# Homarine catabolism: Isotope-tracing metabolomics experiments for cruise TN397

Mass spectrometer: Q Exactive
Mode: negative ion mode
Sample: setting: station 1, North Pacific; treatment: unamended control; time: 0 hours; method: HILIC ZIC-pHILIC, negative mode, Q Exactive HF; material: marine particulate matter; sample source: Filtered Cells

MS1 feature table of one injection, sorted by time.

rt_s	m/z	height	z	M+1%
655	838.671	5.0e4	-	-
655	405.992	4.1e4	-	-
655	836.675	5.1e4	-	-
655	112.984	4.9e4	-	-
656	118.050	5.3e4	-	-
657	99.019	7.1e4	-	-
657	195.044	4.8e4	-	-
657	186.043	4.7e4	-	-
658	129.018	6.7e4	-	-
659	110.925	3.2e5	1	14
659	97.972	2.8e5	-	-
659	91.029	2.5e5	-	-
659	199.004	1.2e5	-	-
659	128.900	1.1e5	-	-
661	130.040	2.6e5	-	-
661	90.009	1.8e5	-	-
661	126.903	1.3e5	-	-
661	114.919	6.4e4	-	-
662	94.924	4.5e5	-	-
662	146.866	2.3e5	-	-
662	144.869	2.2e5	-	-
662	330.920	8.8e4	-	-
662	94.956	6.8e4	-	-
662	148.863	6.6e4	-	-
662	108.056	6.0e4	-	-
662	133.040	4.7e4	-	-
663	61.001	2.8e5	-	-
663	134.883	2.3e5	-	-
663	132.867	6.5e4	-	-
664	134.894	4.2e5	-	-
664	61.017	4.2e5	-	-
664	136.891	1.9e5	-	-
664	159.905	1.3e5	-	-
664	99.019	1.2e5	-	-
664	108.936	8.3e4	-	-
664	189.078	7.8e4	-	-
664	135.894	7.1e4	-	-
664	288.909	5.8e4	-	-
664	97.018	5.2e4	-	-
665	92.959	1.6e5	-	-
665	182.929	1.5e5	-	-
665	209.934	1.1e5	-	-
665	160.051	9.0e4	-	-
665	172.062	6.4e4	-	-
665	165.077	5.8e4	-	-
665	158.046	4.9e4	-	-
665	99.008	4.5e4	-	-
666	210.931	4.9e5	-	-
666	286.912	1.1e5	-	-
666	74.961	8.1e4	-	-
666	169.833	6.2e4	-	-
666	167.836	5.9e4	-	-
666	110.043	4.2e4	-	-
667	122.035	1.6e5	-	-
667	135.044	5.0e4	-	-
667	79.956	4.8e4	-	-
668	170.833	5.1e4	-	-
668	152.970	4.5e4	-	-
668	228.070	4.4e4	-	-
668	73.016	4.2e4	-	-
669	80.011	4.4e4	-	-
670	101.023	1.2e5	-	-
670	143.070	4.1e4	-	-
671	312.130	5.4e4	-	-
671	129.030	5.2e4	-	-
673	61.001	4.2e5	-	-
673	89.023	1.3e5	-	-
673	154.061	6.2e4	-	-
674	165.040	8.8e4	-	-
674	167.057	6.1e4	-	-
674	135.970	4.3e4	-	-
675	156.942	4.3e4	-	-
676	85.028	1.8e5	-	-
677	215.033	6.0e4	-	-
678	129.018	4.8e5	-	-
678	95.975	2.0e5	-	-
679	143.034	4.1e4	-	-
680	178.036	9.3e4	-	-
680	184.062	4.9e4	-	-
680	216.089	4.4e4	-	-
681	61.017	4.0e5	-	-
681	122.035	2.5e5	-	-
681	130.040	2.0e5	-	-
681	90.009	1.8e5	-	-
681	160.062	6.0e4	-	-
681	211.912	5.5e4	-	-
681	123.019	5.1e4	-	-
681	193.014	4.9e4	-	-
681	135.067	4.9e4	-	-
681	280.104	4.6e4	-	-
681	98.035	4.4e4	-	-
681	140.046	4.1e4	-	-
682	289.042	8.8e4	-	-
682	133.059	5.1e4	-	-
683	84.019	1.1e5	-	-
683	161.082	7.0e4	-	-
683	133.040	6.8e4	-	-
683	138.030	6.1e4	-	-
683	191.056	5.7e4	-	-
683	104.024	5.1e4	-	-
683	150.030	5.1e4	-	-
683	137.046	5.0e4	-	-
683	82.960	4.8e4	-	-
683	166.062	4.6e4	-	-
683	101.034	4.6e4	-	-
683	110.024	5.5e4	-	-
683	120.019	4.8e4	-	-
684	535.152	2.4e5	-	-
684	101.060	2.2e5	-	-
684	441.038	1.4e5	-	-
684	289.054	1.2e5	-	-
684	88.039	8.9e4	-	-
684	164.046	4.5e4	-	-
686	115.039	1.8e5	-	-
686	127.050	1.4e5	-	-
686	61.027	8.9e4	-	-
686	331.115	6.3e4	-	-
686	151.039	5.0e4	-	-
686	228.070	4.9e4	-	-
686	157.011	4.5e4	-	-
686	200.094	4.4e4	-	-
687	195.050	1.1e5	-	-
687	117.091	5.9e4	-	-
688	171.138	5.4e4	-	-
689	128.034	1.2e5	-	-
690	173.045	1.4e5	-	-
690	131.045	1.1e5	-	-
690	167.043	6.7e4	-	-
690	203.056	6.1e4	-	-
690	243.099	5.9e4	-	-
690	215.033	5.5e4	-	-
692	121.028	2.6e5	-	-
692	135.055	6.7e4	-	-
692	146.054	4.2e4	-	-
693	190.073	6.0e4	-	-
695	161.045	1.2e5	-	-
695	219.051	9.5e4	-	-
695	318.096	8.3e4	-	-
695	93.000	4.5e4	-	-
695	129.030	4.1e4	-	-
697	214.081	8.3e4	-	-
697	171.006	7.0e4	-	-
698	61.036	1.2e5	-	-
699	61.017	2.8e5	-	-
699	71.013	2.7e5	-	-
700	134.960	2.2e5	-	-
700	136.957	5.6e4	-	-
700	82.960	5.3e4	-	-
700	293.891	5.1e4	-	-
701	173.957	4.7e5	-	-
701	310.902	3.2e5	-	-
701	174.954	2.6e5	-	-
701	288.909	2.3e5	-	-
701	292.892	1.8e5	-	-
701	96.984	1.8e5	-	-
701	104.034	1.3e5	-	-
701	213.074	1.1e5	-	-
701	156.943	9.6e4	-	-
701	61.027	8.2e4	-	-
701	152.970	7.9e4	-	-
701	150.937	7.3e4	-	-
701	170.996	6.4e4	-	-
702	249.970	1.2e5	-	-
702	233.924	9.0e4	-	-
703	130.956	1.1e5	-	-
703	212.937	9.1e4	-	-
703	77.968	8.4e4	-	-
703	61.043	5.5e4	-	-
704	286.912	4.2e5	-	-
704	131.035	3.4e5	-	-
704	122.035	2.3e5	-	-
704	209.934	2.0e5	-	-
704	177.078	1.4e5	-	-
704	155.946	1.3e5	-	-
704	190.073	9.1e4	-	-
704	174.889	8.7e4	-	-
704	364.889	8.5e4	-	-
704	146.035	7.3e4	-	-
704	78.966	7.3e4	-	-
704	234.921	7.1e4	-	-
704	120.019	6.7e4	-	-
704	158.046	6.5e4	-	-
704	132.953	6.1e4	-	-
704	112.984	5.7e4	-	-
704	150.030	5.4e4	-	-
704	164.082	5.0e4	-	-
704	210.078	4.6e4	-	-
705	76.987	1.1e5	-	-
705	61.037	8.8e4	-	-
705	174.961	8.7e4	-	-
705	212.928	6.3e4	-	-
705	366.886	5.8e4	-	-
705	95.028	5.2e4	-	-
706	95.024	2.3e5	-	-
706	66.008	2.1e5	-	-
706	194.939	8.8e4	-	-
706	166.061	6.2e4	-	-
706	370.869	5.9e4	-	-
706	216.089	5.8e4	-	-
706	140.046	5.1e4	-	-
706	162.078	4.9e4	-	-
706	112.039	4.5e4	-	-
706	185.083	4.5e4	-	-
707	194.905	2.3e5	-	-
707	147.029	1.2e5	-	-
707	311.902	9.6e4	-	-
707	312.899	6.0e4	-	-
707	61.001	2.6e5	-	-
707	137.940	1.7e5	-	-
707	214.048	9.9e4	-	-
708	61.115	2.3e5	-	-
708	237.124	1.1e5	-	-
708	346.056	7.9e4	-	-
708	211.931	5.8e4	-	-
708	117.928	5.0e4	-	-
708	134.972	4.5e4	-	-
709	255.233	1.4e5	-	-
709	157.011	6.1e4	-	-
709	287.912	5.3e4	-	-
709	228.070	5.0e4	-	-
709	99.969	4.5e4	-	-
710	61.017	2.9e5	-	-
710	94.931	4.4e4	-	-
711	61.043	5.2e4	-	-
712	210.078	5.7e4	-	-
712	211.037	5.2e4	-	-
712	225.089	4.6e4	-	-
713	97.040	2.0e5	-	-
713	203.093	4.4e4	-	-
714	116.927	2.9e5	-	-
714	185.083	4.1e4	-	-
715	73.016	5.9e4	-	-
715	167.057	5.0e4	-	-
716	188.056	6.4e4	-	-
717	122.035	2.7e5	-	-
717	124.059	4.7e4	-	-
719	228.070	6.9e4	-	-
719	132.993	5.3e4	-	-
720	76.003	9.7e4	-	-
721	109.941	4.2e4	-	-
722	122.035	2.5e5	-	-
722	112.014	4.6e4	-	-
723	157.123	1.4e5	-	-
723	135.030	6.1e4	-	-
723	68.024	5.9e4	-	-
723	191.056	4.6e4	-	-
723	158.035	4.4e4	-	-
723	132.019	4.3e4	-	-
724	93.008	2.0e5	-	-
724	175.062	1.5e5	-	-
724	210.059	1.1e5	-	-
724	226.018	6.0e4	-	-
724	205.159	5.8e4	-	-
724	137.046	5.4e4	-	-
724	225.089	5.1e4	-	-
725	128.034	4.9e5	-	-
725	181.014	1.5e5	-	-
725	168.027	1.2e5	-	-
725	320.011	9.0e4	-	-
725	140.046	7.4e4	-	-
725	110.024	6.7e4	-	-
725	162.078	6.5e4	-	-
725	117.091	5.4e4	-	-
725	191.093	4.3e4	-	-
726	151.050	4.3e4	-	-
727	143.034	7.6e4	-	-
727	202.003	5.4e4	-	-
728	211.912	7.6e4	-	-
728	94.931	6.1e4	-	-
728	61.222	4.8e4	-	-
729	186.025	1.3e5	-	-
729	377.086	1.1e5	-	-
729	194.996	1.0e5	-	-
729	124.014	4.5e4	-	-
729	115.029	4.4e4	-	-
730	61.998	1.0e5	-	-
730	185.083	4.0e4	-	-
731	341.109	4.2e5	-	-
731	150.030	4.9e4	-	-
731	99.969	4.6e4	-	-
731	174.067	4.6e4	-	-
731	203.093	4.5e4	-	-
731	156.056	4.4e4	-	-
731	113.023	5.7e4	-	-
732	135.944	4.2e5	-	-
732	214.080	1.1e5	-	-
732	135.970	6.1e4	-	-
732	93.000	5.5e4	-	-
734	131.035	1.9e5	-	-
734	94.004	7.7e4	-	-
734	167.057	6.8e4	-	-
735	292.892	4.2e4	-	-
737	235.953	8.8e4	-	-
737	151.039	4.1e4	-	-
738	138.019	8.2e4	-	-
738	174.088	4.9e4	-	-
739	150.030	5.2e4	-	-
739	131.082	5.1e4	-	-
739	115.006	4.6e4	-	-
739	61.043	4.6e4	-	-
740	61.002	2.6e5	-	-
740	158.046	6.2e4	-	-
740	191.093	6.1e4	-	-
742	135.030	6.1e4	-	-
742	185.083	5.7e4	-	-
742	166.062	5.4e4	-	-
742	137.046	5.1e4	-	-
742	210.078	4.7e4	-	-
743	108.056	9.4e4	-	-
744	172.009	6.1e4	-	-
744	154.011	6.3e4	-	-
745	88.039	1.4e5	-	-
745	157.011	5.4e4	-	-
745	187.024	4.6e4	-	-
747	174.067	6.1e4	-	-
747	204.088	4.1e4	-	-
748	125.035	1.3e5	-	-
748	61.037	7.1e4	-	-
748	133.033	5.7e4	-	-
748	159.030	5.1e4	-	-
750	61.002	2.8e5	-	-
750	122.035	2.7e5	-	-
750	84.027	4.3e4	-	-
751	188.057	4.5e4	-	-
752	214.081	9.6e4	-	-
752	151.050	4.0e4	-	-
753	80.011	5.2e4	-	-
753	429.125	4.2e4	-	-
753	179.057	4.0e4	-	-
754	228.089	4.9e4	-	-
754	283.637	4.4e4	-	-
755	61.036	1.2e5	-	-
755	212.938	5.0e4	-	-
756	61.004	8.0e4	-	-
757	129.055	8.3e4	-	-
757	61.027	8.7e4	-	-
757	151.062	4.8e4	-	-
757	191.057	4.6e4	-	-
759	257.939	5.1e4	-	-
760	132.019	4.0e4	-	-
764	165.019	1.3e5	-	-
764	193.073	5.1e4	-	-
765	76.990	1.5e5	-	-
765	61.027	9.4e4	-	-
765	112.984	5.1e4	-	-
765	117.091	4.0e4	-	-
766	61.001	2.6e5	-	-
766	178.062	5.8e4	-	-
767	183.067	5.0e4	-	-
767	117.928	4.2e4	-	-
767	188.057	4.0e4	-	-
768	171.006	4.5e4	-	-
770	147.029	4.0e5	-	-
770	129.018	6.8e4	-	-
771	73.028	3.0e5	-	-
771	103.039	4.6e4	-	-
774	79.029	4.6e4	-	-
774	99.008	4.9e4	-	-
774	68.024	4.6e4	-	-
775	169.051	4.9e4	-	-
775	212.236	4.2e4	-	-
775	115.014	4.1e4	-	-
778	122.035	2.8e5	-	-
780	101.023	1.4e5	-	-
780	213.074	9.8e4	-	-
780	61.027	9.1e4	-	-
780	151.039	5.3e4	-	-
780	94.040	4.2e4	-	-
780	113.023	4.1e4	-	-
781	61.002	2.8e5	-	-
782	145.013	1.4e5	-	-
782	214.934	4.8e4	-	-
785	91.039	5.2e4	-	-
785	227.057	4.5e4	-	-
787	177.040	1.4e5	-	-
787	115.050	6.1e4	-	-
789	133.040	1.8e5	-	-
789	211.073	6.5e4	-	-
789	199.073	4.6e4	-	-
790	214.081	9.3e4	-	-
790	61.037	8.1e4	-	-
790	188.954	5.0e4	-	-
792	61.027	1.3e5	-	-
792	61.036	1.3e5	-	-
792	149.054	7.3e4	-	-
792	131.043	7.2e4	-	-
792	147.056	7.2e4	-	-
792	199.062	6.7e4	-	-
792	200.057	6.1e4	-	-
792	137.071	5.7e4	-	-
792	167.057	4.7e4	-	-
792	125.071	4.5e4	-	-
792	149.082	4.4e4	-	-
792	149.035	4.2e4	-	-
793	96.044	5.2e4	-	-
793	112.014	4.8e4	-	-
794	93.000	4.0e4	-	-
795	108.044	4.0e4	-	-
796	239.106	4.8e4	-	-
797	214.080	8.9e4	-	-
